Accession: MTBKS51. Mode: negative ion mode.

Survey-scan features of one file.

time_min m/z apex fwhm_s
1.43 706.053 3.0e1 6
1.43 727.032 2.1e1 5
1.43 818.957 1.6e1 4
1.43 195.974 1.4e1 3
1.44 1028.124 3.6e1 2
1.44 1130.006 3.1e1 4
1.44 160.005 3.0e1 12
1.44 891.182 2.4e1 6
1.44 314.992 2.3e1 7
1.44 725.040 1.9e1 5
1.44 807.909 1.8e1 4
1.44 1048.115 1.7e1 5
1.45 1102.053 2.7e1 5
1.45 554.922 2.5e1 8
1.45 853.932 2.2e1 4
1.45 1384.156 1.6e1 6
1.45 606.899 1.1e1 3
1.45 1030.114 9.1e0 3
1.45 346.031 2.5e1 5
1.45 638.094 2.4e1 5
1.45 651.971 1.3e1 7
1.45 826.958 8.1e0 4
1.46 637.117 4.9e1 4
1.46 687.091 4.3e1 8
1.46 177.034 2.1e1 4
1.46 691.039 1.3e1 4
1.46 1692.255 1.0e1 4
1.47 308.077 4.6e1 6
1.47 1421.150 3.0e1 3
1.47 116.926 2.2e1 6
1.47 1023.130 1.5e1 3
1.47 477.975 1.3e1 3
1.47 167.046 1.1e1 5
1.48 128.034 6.3e1 7
1.48 210.086 6.1e1 8
1.48 288.067 5.4e1 4
1.48 179.045 4.6e1 6
1.48 651.108 4.2e1 4
1.48 816.972 2.6e1 3
1.48 1080.051 1.9e1 6
1.48 714.034 1.4e1 6
1.49 288.063 5.2e1 6
1.49 721.025 3.9e1 7
1.49 669.081 2.5e1 5
1.49 273.093 2.3e1 8
1.49 404.040 2.0e1 4
1.49 438.961 1.5e1 4
1.49 145.061 1.2e1 7
1.50 143.046 6.4e1 8
1.50 328.054 2.2e1 5
1.50 1078.065 2.0e1 4
1.50 494.937 1.7e1 5
1.51 495.921 2.7e1 8
1.51 135.057 1.6e1 5
1.51 412.934 1.0e1 4
1.51 441.989 1.3e1 3
1.51 102.949 7.1e0 6
1.52 459.956 9.1e0 4
1.53 602.963 1.4e1 4
1.54 778.988 1.2e1 5
1.55 1022.133 3.8e1 7
1.55 479.957 1.3e1 6
1.57 111.010 3.0e1 6
1.58 988.216 3.8e1 5
1.58 411.944 8.2e0 6
1.58 673.010 7.7e0 5
1.58 603.964 6.8e0 4
1.59 523.005 2.9e1 5
1.59 133.048 2.0e1 4
1.59 1166.965 1.7e1 4
1.59 359.610 1.3e1 4
1.60 452.952 2.0e1 3
1.60 1380.202 1.7e1 5
1.60 835.970 1.4e1 5
1.60 347.907 1.2e1 3
1.60 494.944 8.1e0 3
1.61 179.998 2.0e1 7
1.61 890.942 1.2e1 5
1.61 761.036 9.1e0 5
1.61 640.931 7.3e0 5
1.62 1153.005 2.9e1 7
1.62 807.926 2.6e1 4
1.62 811.153 2.2e1 4
1.62 184.870 1.2e1 5
1.63 345.913 5.8e1 11
1.63 279.918 1.7e1 4
1.63 606.871 1.7e1 10
1.63 1155.011 1.3e1 7
1.63 162.895 9.1e0 5
1.64 152.897 2.9e1 11
1.64 372.038 1.9e1 3
1.64 744.023 1.0e1 2
1.64 452.040 1.0e1 5
1.64 617.982 8.7e0 4
1.65 891.172 3.8e1 4
1.65 834.986 3.5e1 5
1.65 820.140 1.6e1 6
1.65 1137.008 1.4e1 5
1.65 286.800 1.1e1 4
1.65 344.907 9.1e0 5
1.65 128.932 8.1e0 6
1.66 227.026 4.1e1 7
1.66 525.019 3.1e1 3
1.66 168.887 2.1e1 6
1.66 162.987 8.1e0 5
1.67 439.979 4.3e1 10
1.67 511.994 3.2e1 4
1.67 402.936 2.7e1 5
1.67 134.979 1.5e1 4
1.67 767.978 4.3e1 3
1.67 1114.039 3.9e1 10
1.67 1138.016 3.2e1 5
1.67 266.894 3.1e1 5
1.67 869.940 2.3e1 6
1.67 475.948 1.9e1 6
1.67 183.017 1.4e1 6
1.67 101.025 1.1e1 7
1.68 116.016 7.1e1 4
1.68 290.984 5.0e1 10
1.68 278.071 3.8e1 4
1.68 867.943 3.5e1 8
1.68 849.926 2.2e1 5
1.68 1154.032 2.2e1 5
1.68 872.954 1.7e1 3
1.68 163.058 1.3e1 5
1.69 691.010 6.5e1 7
1.69 195.035 5.7e1 3
1.69 637.104 5.0e1 7
1.69 410.936 4.1e1 9
1.69 565.053 3.1e1 5
1.69 458.945 1.9e1 4
1.69 261.009 1.7e1 6
1.69 609.901 1.3e1 3
1.69 445.943 9.1e0 4
1.70 527.956 7.0e1 6
1.70 868.946 4.1e1 6
1.70 525.011 3.9e1 4
1.70 1100.055 3.6e1 7
1.70 1170.177 2.2e1 5
1.70 179.883 1.8e1 4
1.70 485.896 1.5e1 4
1.70 863.140 1.2e1 6
1.70 892.180 1.1e1 3
1.70 639.090 8.1e0 4
1.70 820.932 8.1e0 4
1.70 530.973 7.1e0 5
1.71 509.906 1.5e1 4
1.71 1099.053 1.1e1 6
1.71 1156.008 1.1e1 4
1.71 540.974 1.1e1 3
1.72 226.879 1.9e1 9
1.72 162.989 9.1e0 5
1.73 362.028 6.2e1 3
1.73 330.981 2.4e1 3
1.73 413.952 1.9e1 4
1.73 509.045 1.3e1 5
1.73 557.009 1.1e1 6
1.73 399.995 1.9e1 9
1.73 145.050 1.7e1 8
1.73 511.014 1.7e1 5
1.74 115.000 1.1e1 4
1.78 1075.326 5.5e1 5
1.78 413.957 6.5e0 3
1.78 501.157 6.1e0 2
1.79 115.921 8.1e0 3
1.80 103.921 1.0e1 5
1.81 402.055 1.2e1 5
1.81 102.948 8.9e0 6
1.83 565.049 3.2e1 5
1.83 1046.306 1.7e1 3
1.83 143.041 6.1e0 2
1.84 1207.375 3.5e1 5
1.84 438.031 8.1e0 4
1.84 120.995 4.0e1 5
1.84 313.117 1.2e1 4
1.85 759.223 4.7e1 4
1.85 789.220 2.8e1 3
1.88 103.918 9.1e0 6
1.89 180.064 4.7e1 4
1.89 306.073 4.1e1 4
1.89 161.040 1.8e1 7
1.89 670.174 7.1e0 4
1.89 613.145 7.0e1 6
1.89 664.055 5.5e1 5
1.89 631.176 3.8e1 3
1.89 649.101 2.5e1 4
1.89 1257.378 1.4e1 4
1.89 128.966 1.0e1 5
1.89 307.007 9.1e0 4
1.90 665.070 5.9e1 4
1.90 117.019 2.5e1 5
1.90 258.998 2.0e1 2
1.90 162.893 7.1e0 5
1.90 673.065 6.6e0 4
1.91 1340.397 3.3e1 5
1.91 1341.418 1.8e1 4
1.91 669.688 1.1e1 4
1.93 1097.329 1.9e1 3
1.93 405.070 1.7e1 4
1.93 566.075 8.1e0 3
1.94 1079.323 6.4e1 7
1.94 1294.278 2.3e1 3
1.95 1065.316 4.1e1 2
1.95 649.110 1.4e1 2
1.95 147.032 1.2e1 4
1.95 781.230 1.1e1 3
1.95 1067.321 1.0e1 5
1.95 152.898 7.2e0 3
1.96 685.179 4.4e1 3
1.96 911.236 2.5e1 5
1.96 620.035 1.1e1 4
1.96 483.119 1.1e1 6
1.97 130.084 3.7e1 3
1.97 128.033 2.9e1 3
1.97 186.023 1.7e1 3
1.97 765.219 1.7e1 5
1.98 646.180 3.9e1 5
1.98 565.051 2.5e1 3
1.99 152.894 1.2e1 4
1.99 774.234 1.1e1 6
2.00 1386.453 5.0e1 3
2.00 764.207 4.4e1 4
2.00 145.057 9.1e0 6
2.01 935.285 7.1e1 4
2.01 482.109 1.1e1 4
2.01 698.102 9.1e0 4
2.02 1372.378 2.2e1 4
2.02 777.232 1.6e1 5
2.03 1693.540 2.2e1 5
2.03 116.930 2.2e1 4
2.04 1007.266 3.3e1 5
2.04 773.726 1.1e1 5
2.05 975.236 1.6e1 2
2.05 854.242 1.4e1 5
2.05 854.767 9.1e0 4
2.05 793.217 1.9e1 6
2.05 1438.363 1.1e1 6
2.06 130.085 5.3e1 4
2.06 1853.574 4.8e1 6
2.06 838.238 3.0e1 4
2.06 975.755 1.1e1 3
2.06 949.305 9.1e0 7
2.07 926.763 4.6e1 6
2.07 272.088 2.0e1 3
2.07 1128.290 1.9e1 3
2.07 101.022 1.6e1 3
2.07 1256.391 9.1e0 4
2.08 926.275 4.8e1 10
2.08 534.242 3.3e1 3
2.08 1106.274 1.8e1 4
2.08 998.776 1.5e1 7
2.08 1182.322 1.2e1 3
2.08 1240.849 7.1e0 4
2.09 113.025 5.4e1 6
2.09 935.298 3.5e1 4
2.09 565.059 2.4e1 3
2.09 1281.318 1.7e1 4
2.09 999.295 1.2e1 4
2.09 115.920 7.6e0 15
2.10 359.029 2.1e1 5
2.10 1160.326 1.8e1 3
2.10 102.947 1.0e1 7
2.11 113.023 5.0e1 13
2.11 1151.336 4.8e1 4
2.11 1259.328 2.7e1 3
2.11 936.289 1.6e1 3
2.11 998.306 1.2e1 3
2.11 1178.279 1.2e1 4
2.11 143.041 8.4e0 5
2.11 991.297 3.1e1 4
2.11 1153.343 1.4e1 4
2.11 1434.370 1.1e1 6
2.11 1186.743 8.1e0 4
2.12 1305.869 1.6e1 4
2.12 1314.405 1.4e1 4
2.12 1331.377 9.1e0 5
2.12 1772.995 8.1e0 6
2.12 1546.429 7.2e0 5
2.13 1539.953 3.7e1 5
2.13 373.097 3.3e1 4
2.13 392.009 2.6e1 4
2.13 1234.380 2.0e1 4
2.13 1144.340 1.9e1 5
2.13 1412.850 1.2e1 4
2.13 1412.385 1.2e1 4
2.13 787.215 9.1e0 4
2.14 1538.454 5.2e1 3
2.14 1304.382 3.3e1 4
2.14 1539.981 3.3e1 4
2.14 1457.428 2.5e1 4
2.14 1242.388 1.7e1 6
2.14 1056.294 6.8e0 4
2.15 1692.008 3.8e1 4
2.15 1458.411 1.9e1 6
2.15 1297.358 1.6e1 5
2.15 1610.489 1.4e1 3
2.15 1565.953 1.4e1 4
2.15 103.918 1.3e1 6
2.15 1466.419 1.3e1 4
2.15 1745.405 7.1e0 4
2.16 355.103 2.8e1 3
2.16 777.227 2.1e1 2
2.16 359.024 2.0e1 6
2.16 1611.454 1.2e1 6
2.16 534.106 2.5e1 3
2.16 1297.384 1.9e1 5
2.16 1846.049 1.8e1 3
2.16 779.222 6.9e0 4
2.17 358.026 6.0e1 7
2.17 685.180 2.7e1 2
2.17 1764.538 1.1e1 3
2.17 1619.513 8.1e0 3
2.18 1998.122 1.0e1 4
2.18 773.710 6.4e0 5
2.21 1538.470 2.1e1 3
2.22 116.926 3.4e1 13
2.22 147.064 2.2e1 2
2.22 1093.314 1.3e1 5
2.26 1184.053 6.3e1 4
2.26 762.113 3.0e1 4
2.27 1144.100 6.0e1 4
2.27 145.049 5.9e1 5
2.27 1625.078 5.4e1 2
2.27 790.147 4.6e1 6
2.27 192.000 2.8e1 4
2.27 583.044 2.3e1 3
2.27 1251.008 7.1e1 4
2.27 373.428 6.8e1 2
2.27 1491.183 6.7e1 3
2.27 1135.173 6.5e1 4
2.27 1169.057 5.7e1 5
2.27 863.002 5.6e1 3
2.27 1624.051 5.1e1 3
2.27 1280.066 4.8e1 2
2.27 132.029 4.5e1 3
2.27 1588.154 2.7e1 4
2.27 354.034 1.7e1 3
2.28 1515.138 6.5e1 3
2.28 1179.057 6.0e1 5
2.28 566.064 4.8e1 5
2.28 1140.133 4.5e1 4
2.28 535.097 4.0e1 4
2.28 128.932 3.7e1 4
2.28 101.025 3.4e1 4
2.28 178.983 3.1e1 4
2.28 1549.099 2.9e1 4
2.28 1145.086 2.8e1 5
2.28 848.997 2.4e1 3
2.28 1159.085 2.3e1 3
2.28 891.161 1.5e1 3
2.29 1181.056 6.3e1 5
2.29 470.013 6.0e1 2
2.29 176.001 5.2e1 3
2.29 119.036 2.5e1 3
2.29 1998.096 1.8e1 3
2.29 1285.127 1.7e1 4
2.30 794.016 5.7e1 4
2.30 635.951 4.3e1 5
2.30 898.960 3.8e1 4
2.30 620.888 2.7e1 5
2.30 496.909 1.2e1 5
2.31 1628.445 4.4e1 3
2.31 346.810 2.7e1 3
2.31 809.010 2.5e1 5
2.31 721.052 1.9e1 4
2.31 325.116 1.7e1 3
2.32 248.845 6.8e1 7
2.32 689.097 3.4e1 5
2.32 1935.580 2.4e1 2
2.32 919.205 1.9e1 6
2.33 345.919 3.9e1 5
2.33 538.110 1.9e1 4
2.33 229.015 1.0e1 4
2.33 442.965 5.4e1 4
2.33 471.956 4.9e1 4
2.33 508.090 2.4e1 3
2.33 1867.608 1.9e1 4
2.33 1545.471 1.2e1 3
2.34 1070.212 3.6e1 3
2.34 414.014 2.8e1 4
2.34 466.972 2.2e1 5
2.34 541.151 1.7e1 4
2.35 1239.357 2.4e1 4
2.35 1086.322 2.2e1 3
2.35 1392.908 2.0e1 5
2.35 184.866 1.7e1 5
2.35 933.278 1.5e1 4
2.35 1393.418 1.4e1 3
2.36 284.126 2.9e1 4
2.36 1392.447 1.2e1 7
2.37 643.190 2.9e1 5
2.37 1125.355 1.6e1 4
2.38 611.136 2.0e1 3
2.38 403.060 1.6e1 3
2.38 562.987 6.1e1 3
2.38 1400.474 1.1e1 4
2.39 400.071 6.7e1 2
2.39 152.894 2.8e1 4
2.40 1399.451 1.4e1 5
2.42 385.109 2.3e1 4
